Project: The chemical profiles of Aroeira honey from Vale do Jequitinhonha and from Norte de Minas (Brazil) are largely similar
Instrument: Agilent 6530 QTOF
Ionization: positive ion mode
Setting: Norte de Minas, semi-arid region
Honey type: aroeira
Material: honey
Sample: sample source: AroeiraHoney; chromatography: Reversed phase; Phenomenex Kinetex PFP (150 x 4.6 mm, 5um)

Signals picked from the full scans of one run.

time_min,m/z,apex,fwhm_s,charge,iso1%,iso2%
6.56,292.119,1.4e5,14,1,16,3
6.56,264.124,1.0e5,13,1,15,3
6.56,161.069,1.7e4,14,-,-,-
6.56,162.091,6.2e3,14,1,16,-
6.57,350.122,2.3e5,13,1,16,3
6.58,109.029,2.2e5,4,1,7,1
6.58,127.039,3.4e4,4,1,9,-
6.58,164.986,2.5e4,4,1,10,-
6.58,136.992,8.2e3,4,-,-,-
6.58,210.991,7.4e3,4,-,-,-
6.59,283.138,6.8e3,14,1,21,-
6.61,490.193,1.8e5,10,1,23,5
6.61,472.182,6.3e4,10,1,26,7
6.61,512.175,4.1e4,8,1,24,8
6.61,204.034,6.0e3,9,1,17,-
6.62,120.083,1.2e6,6,-,-,-
6.62,103.055,2.5e5,5,1,11,-
6.62,121.085,2.3e5,5,1,4,-
6.62,131.050,5.9e4,5,1,11,-
6.62,105.070,1.6e4,5,-,-,-
6.62,366.094,1.3e4,13,-,-,-
6.62,119.073,1.2e4,5,-,-,-
6.62,118.065,7.8e3,5,-,-,-
6.63,107.050,1.1e5,5,1,8,-
6.63,166.087,9.3e4,7,1,10,2
6.63,149.060,1.5e4,6,1,12,-
6.63,105.046,9.0e3,5,-,-,-
6.66,324.145,5.8e3,5,1,19,-
6.67,455.117,6.2e3,10,-,-,-
6.72,219.077,8.6e3,4,-,-,-
6.72,201.066,9.6e3,4,-,-,-
6.74,529.204,1.4e4,8,1,36,8
6.74,106.066,5.8e3,3,-,-,-
6.78,354.156,5.8e4,5,1,20,4
6.78,322.130,6.2e3,4,-,-,-
6.80,178.087,2.8e4,5,-,-,-
6.84,302.114,1.3e4,5,-,-,-
6.84,125.024,8.5e3,5,1,11,-
6.84,320.125,8.1e3,4,1,16,-
6.84,360.109,6.1e3,4,1,28,-
6.85,323.161,6.1e3,5,-,-,-
6.89,367.151,2.7e4,4,1,21,-
6.89,363.119,1.8e4,5,1,24,-
6.89,266.139,9.8e3,4,-,-,-
6.94,160.076,7.2e3,4,-,-,-
6.94,389.180,6.5e3,5,1,23,-
6.95,311.075,4.5e4,7,1,14,4
6.96,127.039,9.1e3,6,1,12,-
6.97,106.065,8.6e3,3,-,-,-
6.99,360.109,1.1e4,5,1,24,-
7.01,121.051,6.6e3,30,-,-,-
7.07,335.125,2.3e4,4,1,19,5
7.07,139.040,1.1e4,17,1,14,-
7.10,178.087,3.3e4,5,1,11,-
7.11,328.140,3.5e4,5,1,19,3
7.11,132.081,1.4e4,5,1,15,-
7.12,360.109,9.2e3,5,1,32,-
7.14,105.070,1.2e4,5,-,-,-
7.14,311.075,1.1e4,5,1,17,-
7.14,108.045,8.5e3,5,1,13,-
7.18,266.140,4.3e4,17,1,16,-
7.19,284.150,1.8e4,18,1,19,-
7.24,412.161,8.2e3,32,-,-,-
7.25,227.126,1.0e4,5,1,13,-
7.25,125.024,8.1e3,5,-,-,-
7.25,269.067,5.7e3,4,1,14,-
7.26,309.059,3.0e4,4,-,-,-
7.28,192.103,7.4e3,4,1,16,-
7.29,108.045,8.2e3,4,-,-,-
7.30,275.053,7.5e3,4,1,17,-
7.31,360.109,8.9e3,6,1,30,-
7.32,208.134,2.9e4,4,1,15,-
7.32,121.047,1.8e4,5,1,11,-
7.32,342.098,1.7e4,6,1,22,6
7.33,138.072,1.9e5,4,1,9,-
7.33,125.040,2.0e4,4,1,10,-
7.34,118.066,1.4e4,4,1,11,-
7.34,184.077,9.2e3,4,1,9,-
7.36,398.146,1.1e4,33,1,29,-
7.40,308.114,5.6e3,4,-,-,-
7.47,324.145,8.8e3,4,1,27,-
7.48,288.124,1.1e4,4,1,18,-
7.49,311.075,3.7e4,4,1,13,-
7.51,340.140,8.0e3,5,1,28,-
7.52,194.118,2.2e4,4,1,15,-
7.53,148.113,2.5e4,4,1,13,-
7.53,146.060,6.0e3,4,-,-,-
7.54,306.135,8.9e3,4,1,23,-
7.55,220.134,6.2e3,3,1,21,-
7.57,367.101,1.3e4,6,1,17,-
7.57,529.154,1.0e4,4,1,22,9
7.57,121.061,7.9e3,4,1,13,-
7.57,236.093,5.8e3,6,-,-,-
7.57,309.098,5.7e3,5,-,-,-
7.58,292.119,1.0e4,4,-,-,-
7.58,218.082,8.5e3,4,1,19,-
7.58,362.125,8.4e3,9,1,30,-
7.58,380.135,1.6e5,5,1,21,5
7.59,520.203,1.2e4,10,1,29,-
7.59,106.066,5.6e3,5,-,-,-
